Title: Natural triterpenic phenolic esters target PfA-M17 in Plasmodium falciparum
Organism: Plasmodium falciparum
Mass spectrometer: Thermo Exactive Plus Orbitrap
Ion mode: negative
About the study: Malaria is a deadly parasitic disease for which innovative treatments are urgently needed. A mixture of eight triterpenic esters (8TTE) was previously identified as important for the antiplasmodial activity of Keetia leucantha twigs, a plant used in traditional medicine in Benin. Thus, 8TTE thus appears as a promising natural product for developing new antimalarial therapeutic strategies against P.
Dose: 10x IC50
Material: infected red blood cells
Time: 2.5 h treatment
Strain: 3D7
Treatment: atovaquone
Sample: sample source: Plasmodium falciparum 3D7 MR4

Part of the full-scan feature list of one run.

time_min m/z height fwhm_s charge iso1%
0.03 87.045 8.6e6 3 - -
0.08 87.045 7.6e6 2 - -
0.10 87.045 7.5e6 2 - -
0.16 87.045 7.4e6 7 - -
0.18 87.045 6.7e6 2 - -
0.20 87.045 7.3e6 2 - -
0.26 87.045 6.9e6 4 - -
0.28 87.045 6.6e6 2 - -
0.35 87.045 7.3e6 2 - -
0.39 87.045 7.2e6 2 - -
0.40 87.045 7.1e6 2 - -
0.41 87.045 6.8e6 7 - -
0.42 87.045 7.2e6 2 - -
0.50 87.045 7.0e6 8 - -
0.56 87.045 6.4e6 2 - -
0.58 87.045 6.5e6 2 - -
0.66 87.045 6.7e6 7 - -
0.75 87.045 6.7e6 10 - -
0.82 201.025 2.6e7 4 1 18
0.84 141.017 8.1e6 24 - -
0.85 283.028 6.6e6 5 1 4
0.88 141.017 1.0e8 4 1 4
0.96 141.017 1.3e8 2 - -
0.96 87.045 6.4e6 2 - -
1.00 156.991 1.2e7 5 - -
1.01 141.017 2.0e8 6 - -
1.01 87.045 7.0e6 2 - -
1.06 87.045 7.5e6 7 - -
1.08 156.991 1.9e7 6 - -
1.10 141.017 3.1e8 9 1 4
1.11 87.045 7.1e6 5 - -
1.16 87.045 8.1e6 3 - -
1.17 141.014 5.8e6 6 1 4
1.18 142.020 1.9e7 3 - -
1.18 87.045 7.3e6 3 1 5
1.20 87.045 7.9e6 6 1 5
1.21 142.020 2.5e7 3 - -
1.24 142.020 2.9e7 5 - -
1.25 223.020 1.5e8 14 1 7
1.25 305.023 1.1e8 14 1 9
1.25 387.026 5.5e7 13 1 12
1.25 469.029 2.6e7 13 1 13
1.25 485.003 1.7e7 9 1 11
1.25 551.032 1.4e7 13 1 14
1.25 633.035 5.8e6 14 1 19
1.26 141.017 6.2e8 4 1 0
1.26 156.990 5.4e7 9 1 4
1.26 320.997 3.5e7 10 1 9
1.26 142.020 3.0e7 3 1 19
1.26 403.000 2.5e7 10 1 11
1.26 238.994 1.8e7 10 1 7
1.26 567.006 1.2e7 10 1 15
1.26 649.009 7.8e6 10 - -
1.28 141.017 4.8e8 3 1 0
1.29 184.059 7.5e6 3 1 6
1.29 236.065 7.2e6 4 1 9
1.29 102.056 6.7e6 3 1 4
1.30 186.038 6.8e6 3 1 5
1.30 170.043 6.2e6 2 1 4
1.30 227.065 6.0e6 2 1 6
1.30 401.097 5.7e6 2 1 12
1.31 319.094 3.9e7 2 1 10
1.31 154.062 1.9e7 4 1 7
1.31 239.077 1.5e7 12 1 8
1.32 237.091 5.0e8 2 1 9
1.32 131.046 1.3e7 3 1 4
1.32 497.172 1.1e7 3 1 15
1.32 298.114 6.8e6 2 1 11
1.32 88.040 6.6e6 3 1 3
1.34 475.190 3.4e7 5 1 16
1.34 145.062 3.0e7 8 1 6
1.34 383.160 1.1e7 5 1 15
1.34 118.051 6.6e6 7 1 6
1.35 417.154 6.3e7 8 1 16
1.36 87.045 7.1e6 12 - -
1.36 131.046 5.7e6 10 - -
1.38 420.157 9.3e6 10 1 14
1.38 378.110 6.9e6 10 1 12
1.39 179.056 1.9e7 11 1 7
1.39 140.012 1.4e7 6 - -
1.40 141.017 6.1e6 3 - -
1.42 242.079 3.5e7 17 1 8
1.42 168.043 8.1e6 10 - -
1.45 140.012 1.3e7 5 - -
1.45 114.056 8.7e6 4 1 6
1.49 114.056 7.1e6 5 - -
1.53 141.017 1.3e7 2 - -
1.53 87.045 6.2e6 3 - -
1.56 87.045 6.1e6 2 - -
1.60 87.045 5.9e6 4 - -
1.63 116.072 1.6e7 2 1 11
1.65 87.045 5.8e6 4 - -
1.67 116.072 3.4e7 3 1 7
1.69 116.072 3.8e7 6 1 0
1.69 198.075 1.4e7 7 1 8
1.71 87.045 6.3e6 8 - -
1.73 128.072 1.4e7 2 - -
1.74 223.020 8.2e6 25 1 7
1.76 128.072 2.7e7 6 1 7
1.77 210.075 6.3e6 8 1 9
1.78 128.072 2.7e7 3 1 7
1.78 87.045 5.7e6 3 - -
1.84 141.017 2.7e7 13 1 0
1.88 87.045 5.9e6 5 - -
1.91 168.066 7.2e6 4 - -
1.93 87.045 6.1e6 2 - -
1.94 141.017 2.3e7 11 - -
1.94 168.066 8.3e6 2 1 8
1.95 87.045 6.1e6 2 - -
1.98 87.045 5.8e6 2 - -
2.01 148.044 1.1e7 2 - -
2.04 387.117 9.6e6 14 1 13
2.06 148.044 2.7e7 6 1 5
2.09 87.045 5.9e6 7 - -
2.12 87.045 6.0e6 3 - -
2.18 141.017 1.8e7 4 1 5
2.19 87.045 5.6e6 4 - -
2.26 141.017 1.5e7 5 - -
2.26 87.045 6.0e6 10 - -
2.35 141.017 1.3e7 9 - -
2.40 189.052 9.4e6 4 - -
2.44 189.052 1.1e7 4 1 7
2.48 87.045 5.8e6 2 - -
2.49 141.017 1.0e7 7 - -
2.50 87.045 6.0e6 4 - -
2.52 87.045 5.5e6 8 - -
2.59 130.087 1.7e8 3 1 6
2.60 283.164 6.7e6 6 1 14
2.60 212.090 6.3e6 10 - -
2.62 130.087 1.6e8 2 1 0
2.65 130.087 1.1e8 3 1 10
2.65 146.046 2.0e7 2 1 7
2.69 130.087 5.4e7 5 - -
2.71 146.046 1.7e8 3 1 12
2.74 243.098 8.1e6 7 1 11
2.75 128.035 1.4e7 3 - -
2.77 146.046 3.3e8 4 - -
2.79 128.035 1.8e7 2 - -
2.80 130.087 7.9e7 4 1 0
2.81 130.087 8.8e7 3 1 0
2.81 87.045 5.5e6 3 - -
2.82 146.046 4.7e8 3 - -
2.82 131.090 6.3e6 6 1 3
2.82 130.087 9.7e7 2 1 0
2.84 128.035 2.5e7 3 1 5
2.84 87.045 6.4e6 3 - -
2.85 146.046 6.6e8 5 - -
2.85 229.083 5.7e7 10 1 0
2.85 180.066 2.1e7 6 1 10
2.85 230.086 5.7e6 10 1 10
2.87 128.035 3.2e7 6 - -
2.89 147.049 4.2e7 7 - -
2.92 130.087 1.5e7 3 - -
2.92 87.045 5.6e6 5 1 5
2.93 146.046 6.9e8 6 1 0
2.93 147.049 4.3e7 7 1 14
2.93 293.099 1.8e7 14 1 12
2.94 128.035 3.2e7 6 1 6
2.94 87.045 6.4e6 6 - -
2.96 146.049 6.1e6 6 1 1
2.97 146.043 9.5e6 6 - -
3.01 128.035 2.0e7 3 1 7
3.01 315.081 9.2e6 28 - -
3.06 135.031 1.3e7 3 - -
3.08 135.031 1.4e7 3 1 5
3.10 146.046 1.5e8 6 - -
3.11 135.031 1.3e7 3 1 5
3.26 146.046 3.9e7 8 1 5
3.37 146.046 1.5e7 9 - -
3.41 132.030 8.0e6 2 - -
3.50 146.046 5.9e6 5 - -
3.53 132.030 6.2e7 4 1 0
3.64 132.030 8.9e7 3 - -
3.69 382.173 6.9e6 8 1 18
3.69 137.040 5.5e6 3 - -
3.73 132.030 1.3e8 3 1 4
3.74 137.040 7.2e6 10 - -
3.77 132.030 1.3e8 5 1 4
3.77 137.040 6.9e6 4 - -
3.88 132.030 7.4e7 4 - -
3.99 132.030 2.9e7 3 - -
4.02 132.030 1.8e7 2 - -
4.11 132.030 8.2e6 6 - -
4.25 87.045 5.6e6 9 - -
4.29 87.045 5.4e6 2 - -
4.39 87.045 5.5e6 3 - -
4.53 87.045 5.5e6 2 - -
4.55 87.045 5.5e6 2 - -
4.61 87.045 5.7e6 3 - -
4.62 87.045 5.9e6 2 1 4
4.67 87.045 5.6e6 4 - -
4.69 445.053 1.7e7 19 1 12
4.74 87.045 5.6e6 4 - -
4.78 87.045 5.5e6 2 - -
4.84 87.045 5.5e6 6 - -
4.91 87.045 5.5e6 4 - -
4.97 87.045 5.5e6 3 - -
5.37 195.051 2.8e7 8 - -
5.42 195.051 3.0e7 5 1 0
5.43 241.012 8.7e6 31 - -
6.09 96.969 2.1e8 3 - -
6.10 96.969 2.3e8 3 - -
6.12 176.936 4.1e7 7 - -
6.12 87.045 5.9e6 7 - -
6.16 96.969 3.5e8 5 - -
6.16 87.045 7.0e6 3 - -
6.18 87.045 6.4e6 4 - -
6.19 96.969 3.7e8 3 1 0
6.23 96.969 4.4e8 4 1 0
6.26 87.045 6.8e6 5 - -
6.29 96.969 5.0e8 4 - -
6.32 164.071 7.7e6 3 - -
6.32 87.045 6.3e6 2 1 6
6.34 87.045 6.3e6 3 1 6
6.35 96.969 5.4e8 3 - -
6.37 164.072 1.4e7 5 1 10
6.38 96.969 5.6e8 3 - -
6.40 194.946 2.4e8 19 - -
6.42 96.969 5.7e8 2 - -
6.44 96.969 6.0e8 4 1 0
6.46 96.969 5.9e8 5 1 0
6.47 176.936 8.9e7 5 1 0
6.48 194.946 2.6e8 5 - -
6.48 488.877 1.1e7 61 - -
6.49 96.969 6.2e8 5 - -
6.54 96.969 6.0e8 4 - -
6.54 87.045 6.3e6 3 - -
6.56 96.969 6.2e8 2 - -
6.57 96.969 6.0e8 7 - -
6.57 194.946 3.0e8 6 1 0
6.57 87.045 6.7e6 5 - -
6.58 96.969 5.9e8 2 - -
6.63 176.936 6.9e7 5 - -
6.63 194.942 5.4e6 9 - -
6.65 96.970 5.3e8 3 - -
6.65 87.045 6.1e6 5 - -
6.68 96.971 6.8e6 5 - -
6.71 96.969 5.7e8 5 - -
6.71 87.045 6.5e6 7 - -
6.72 194.946 3.1e8 10 - -
6.72 176.936 7.0e7 6 - -
6.75 96.969 5.5e8 3 - -
6.78 96.969 5.0e8 2 - -
6.80 96.969 5.0e8 3 - -
6.80 194.946 3.1e8 3 - -
6.80 176.936 7.2e7 3 - -
6.81 292.923 1.5e8 58 - -
6.81 390.900 3.6e7 59 - -
6.82 96.969 5.1e8 6 1 0
6.83 87.045 6.8e6 7 - -
6.86 96.970 4.7e8 3 1 0
6.88 96.969 4.4e8 3 - -
6.90 96.969 4.4e8 3 - -
6.92 96.970 4.3e8 2 - -
6.92 87.045 6.5e6 4 - -
6.94 96.969 4.1e8 3 - -
6.98 96.970 3.6e8 3 - -
7.00 96.969 3.7e8 6 - -
7.06 96.969 2.9e8 3 - -
7.06 87.045 6.8e6 9 - -
7.07 259.022 2.0e7 18 1 7
7.08 356.999 1.1e7 17 - -
7.10 96.969 2.5e8 2 - -
7.12 96.970 2.3e8 2 - -
7.13 96.969 2.1e8 3 - -
7.14 96.970 2.1e8 2 - -
7.15 87.045 6.7e6 5 - -
7.15 96.969 2.2e8 3 - -
7.22 96.969 1.9e8 6 - -
7.23 96.969 1.8e8 2 - -
7.29 87.045 6.3e6 2 - -
7.30 96.970 1.6e8 2 - -
7.32 96.969 1.7e8 6 - -
7.39 87.045 6.7e6 3 - -
7.43 96.970 1.1e8 3 - -
7.48 87.045 6.4e6 11 - -
7.51 96.970 6.7e7 7 - -
7.52 289.033 1.1e7 8 1 8
7.59 304.115 7.8e6 8 1 12
7.60 259.022 1.4e7 19 1 7
7.61 96.970 3.1e7 3 - -
7.63 229.012 1.0e7 9 1 6
7.64 96.970 2.9e7 3 - -
7.64 87.045 5.7e6 4 - -
7.66 96.970 2.7e7 4 - -
7.66 87.045 6.1e6 11 - -
7.68 96.970 2.4e7 9 - -
7.75 132.946 5.5e6 7 - -
7.77 171.006 6.1e7 3 - -
7.79 200.098 8.3e6 9 1 9
7.80 268.983 8.7e6 5 1 3
7.81 171.006 1.2e8 4 1 4
7.81 343.020 8.5e6 4 1 7
7.82 197.808 1.2e7 4 1 2
7.82 195.811 9.8e6 4 - -
7.88 171.006 4.9e7 4 1 0
7.89 89.024 4.5e7 2 1 0
7.90 89.024 7.3e7 2 1 0
7.91 146.046 8.3e6 4 1 8
7.92 89.024 1.2e8 2 1 0
7.92 184.001 1.1e7 5 1 3
7.93 89.024 1.3e8 2 1 0
7.93 146.046 9.9e6 4 1 7
7.94 89.024 1.3e8 2 1 0
7.95 89.024 1.2e8 3 1 0
7.99 89.024 7.2e7 3 - -
8.13 256.160 3.6e7 21 1 14
8.18 157.025 4.6e7 4 1 0
8.23 128.035 8.5e6 4 - -
8.24 110.985 1.9e7 3 1 1
8.26 110.985 1.9e7 4 1 1
8.29 128.035 6.1e7 5 1 0
8.29 87.045 6.0e6 7 - -
8.32 89.024 6.2e6 6 - -
8.33 200.098 8.5e6 45 1 9
8.34 89.024 6.3e6 3 - -
8.34 87.045 6.2e6 4 - -
8.38 89.024 6.9e6 23 - -
8.39 96.970 6.6e6 31 - -
8.40 168.991 6.2e6 5 1 3
8.50 141.017 6.2e6 2 - -
8.50 203.082 5.9e6 7 1 12
8.53 87.045 6.1e6 2 - -
8.57 87.045 6.8e6 7 - -
8.59 141.017 7.6e6 14 - -
8.63 247.093 1.1e7 7 1 10
8.66 87.045 6.9e6 4 - -
8.72 87.045 6.7e6 4 - -
8.75 306.076 1.5e8 9 1 11
8.75 613.160 6.5e6 8 1 22
8.81 141.017 6.9e6 5 - -
8.82 87.045 7.1e6 6 - -
8.85 141.017 9.6e6 3 - -
8.87 87.045 7.4e6 6 - -
8.96 141.017 1.3e7 4 - -
8.99 87.045 7.0e6 4 - -
9.23 146.966 1.3e7 3 1 0
9.23 124.984 7.3e6 2 - -
9.26 146.966 1.3e7 5 1 0
9.27 124.984 1.3e7 4 1 0
9.28 87.045 6.9e6 5 - -
9.36 87.045 7.5e6 4 - -
9.37 155.010 9.7e6 4 - -
9.38 317.057 1.1e7 12 1 9
9.39 141.017 1.7e7 5 - -
9.40 155.010 1.4e7 5 1 6
9.43 103.040 6.7e6 4 - -
9.45 141.017 1.7e7 4 1 5
9.47 87.045 8.6e6 8 1 5
9.49 141.017 1.8e7 3 1 5
9.49 103.040 7.5e6 5 1 4
9.51 141.017 1.7e7 4 - -
9.64 249.055 1.0e7 3 1 9
9.81 141.017 8.0e6 4 - -
9.82 214.181 6.4e6 14 - -
9.91 141.017 5.5e6 4 - -
9.94 662.102 4.3e7 12 1 24
9.94 662.603 6.7e6 11 1 10
10.01 214.181 1.2e7 4 1 13
10.03 141.017 7.3e6 4 - -
10.04 323.028 1.4e7 6 1 10
10.05 214.181 1.7e7 4 1 13
10.07 317.058 2.0e7 5 1 8
10.08 217.003 9.0e6 4 - -
10.15 217.003 1.2e7 4 1 7
10.17 214.181 1.1e7 14 - -
10.17 141.017 9.9e6 24 - -
10.23 261.038 3.6e7 6 - -
10.29 347.040 1.9e7 6 1 11
10.29 362.051 8.5e6 6 1 11
10.40 214.181 1.6e7 6 - -
10.51 141.017 8.1e6 2 - -
10.51 217.003 6.3e6 2 - -
10.60 141.017 7.7e6 4 - -
10.69 141.017 8.4e6 4 - -
10.80 214.181 1.6e7 27 - -
10.83 117.019 2.4e7 2 - -
10.88 117.019 9.9e7 4 1 0
10.91 117.019 9.9e7 5 1 0
10.97 214.181 2.1e7 8 1 13
11.05 214.181 2.2e7 5 1 13
11.18 214.181 2.4e7 6 1 13
11.20 177.077 7.4e6 27 1 8
11.33 214.181 3.2e7 5 - -
11.39 346.056 1.1e7 6 1 11
11.42 169.048 5.4e6 8 - -
11.44 214.181 3.4e7 6 1 13
11.46 169.048 6.7e6 2 - -
11.48 214.181 3.2e7 4 - -
11.66 169.048 1.4e7 13 1 7
11.70 233.103 1.8e7 21 - -
11.70 169.048 1.3e7 3 - -
11.70 261.134 1.1e7 14 1 13
11.71 173.082 7.9e6 16 1 9
11.73 247.057 5.7e6 5 1 10
11.76 175.036 2.3e8 2 1 11
11.82 175.036 5.3e8 5 1 6
11.82 351.079 1.3e8 7 1 12
11.83 132.030 1.3e8 2 - -
11.83 233.103 6.6e6 2 - -
